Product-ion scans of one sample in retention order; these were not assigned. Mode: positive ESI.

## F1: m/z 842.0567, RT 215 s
86.098/4.91%;
87.057/4.56%;
88.041/6.07%;
129.101/8.70%;
136.074/6.76%;
184.068/2.17%;
214.116/2.41%;
224.065/1.91%;
241.089/1.97%;
242.057/2.19%;
244.165/4.57%;
840.054/71.34%;
840.389/100.00%;
842.056/3.98%

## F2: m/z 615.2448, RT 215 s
95.055/9.50%;
189.053/100.00%;
190.049/12.93%;
245.935/15.76%;
257.142/15.76%;
258.123/43.24%;
267.943/9.50%;
274.927/12.32%;
275.149/67.48%;
277.191/8.89%;
463.193/27.47%;
464.198/8.89%;
465.206/9.09%;
615.239/73.93%

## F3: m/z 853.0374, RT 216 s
87.100/14.25%;
129.101/14.25%;
189.054/13.37%;
249.023/16.28%;
265.104/14.54%;
313.135/12.79%;
497.184/12.79%;
846.060/15.70%;
846.390/13.09%;
849.716/15.99%;
849.744/18.90%;
850.065/26.73%;
851.392/20.06%;
853.037/100.00%

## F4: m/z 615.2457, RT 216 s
161.056/12.32%;
189.053/100.00%;
190.054/22.51%;
196.964/10.66%;
234.915/9.24%;
243.942/9.72%;
258.126/28.20%;
275.146/52.59%;
408.982/10.19%;
463.196/36.72%;
464.200/18.96%;
542.293/9.00%;
573.234/9.24%;
615.250/70.17%

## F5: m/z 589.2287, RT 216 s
161.060/9.56%;
189.054/63.87%;
208.108/5.62%;
258.124/25.61%;
259.128/9.65%;
275.148/47.36%;
276.156/10.96%;
343.164/24.56%;
344.166/6.84%;
401.169/8.07%;
463.197/60.01%;
464.197/21.75%;
466.238/6.23%;
589.228/100.00%

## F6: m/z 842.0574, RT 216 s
86.098/6.70%;
87.057/5.68%;
88.041/6.65%;
129.102/6.59%;
136.075/8.21%;
182.056/2.07%;
184.069/2.88%;
214.118/2.53%;
244.162/3.31%;
299.135/1.81%;
304.132/1.79%;
840.054/69.24%;
840.389/100.00%;
842.059/3.88%

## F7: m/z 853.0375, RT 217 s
88.041/15.92%;
241.084/15.92%;
299.140/19.04%;
829.260/18.69%;
840.047/19.37%;
846.393/26.65%;
848.398/17.65%;
849.396/46.03%;
849.725/43.24%;
850.080/61.95%;
850.706/27.00%;
851.054/17.65%;
851.397/26.65%;
853.035/100.00%

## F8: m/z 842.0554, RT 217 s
86.098/3.79%;
87.058/3.12%;
88.041/4.23%;
129.102/6.20%;
136.075/5.12%;
184.070/1.84%;
241.091/1.69%;
242.185/1.19%;
244.164/2.30%;
831.384/1.22%;
834.717/1.64%;
840.054/73.39%;
840.388/100.00%;
842.056/3.39%

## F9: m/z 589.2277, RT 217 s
133.065/6.38%;
161.058/13.42%;
171.047/8.47%;
189.054/100.00%;
190.061/8.98%;
191.059/5.21%;
258.122/22.66%;
275.150/54.05%;
343.163/44.41%;
401.183/6.25%;
463.196/50.15%;
464.208/11.46%;
466.220/5.99%;
589.227/85.16%

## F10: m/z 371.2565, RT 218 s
118.987/28.22%;
146.108/29.83%;
160.126/51.61%;
197.124/28.22%;
209.046/27.42%;
245.931/29.03%;
247.935/31.45%;
328.999/28.22%;
335.233/35.47%;
349.000/100.00%;
349.993/41.94%;
353.242/73.39%;
354.244/30.64%;
360.004/38.72%

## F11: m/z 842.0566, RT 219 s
86.098/4.23%;
87.057/3.29%;
88.041/3.20%;
129.102/4.43%;
136.075/4.61%;
184.071/1.28%;
244.163/2.45%;
834.385/1.48%;
834.719/1.32%;
835.048/1.26%;
839.929/1.23%;
840.054/73.63%;
840.388/100.00%;
842.063/3.47%

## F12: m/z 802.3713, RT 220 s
86.098/22.11%;
129.103/22.11%;
168.049/14.24%;
181.090/12.73%;
185.038/11.51%;
347.173/17.27%;
500.726/12.12%;
592.634/12.42%;
644.015/13.03%;
663.818/11.81%;
726.222/11.81%;
798.361/22.73%;
799.844/11.81%;
802.370/100.00%

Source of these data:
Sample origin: Homo sapiens
MS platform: impact
Clinical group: healthy
Extract: ethanol-water (9:1)
Material: feces
Method: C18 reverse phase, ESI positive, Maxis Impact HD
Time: day 2
Study: Malawi Legume Study
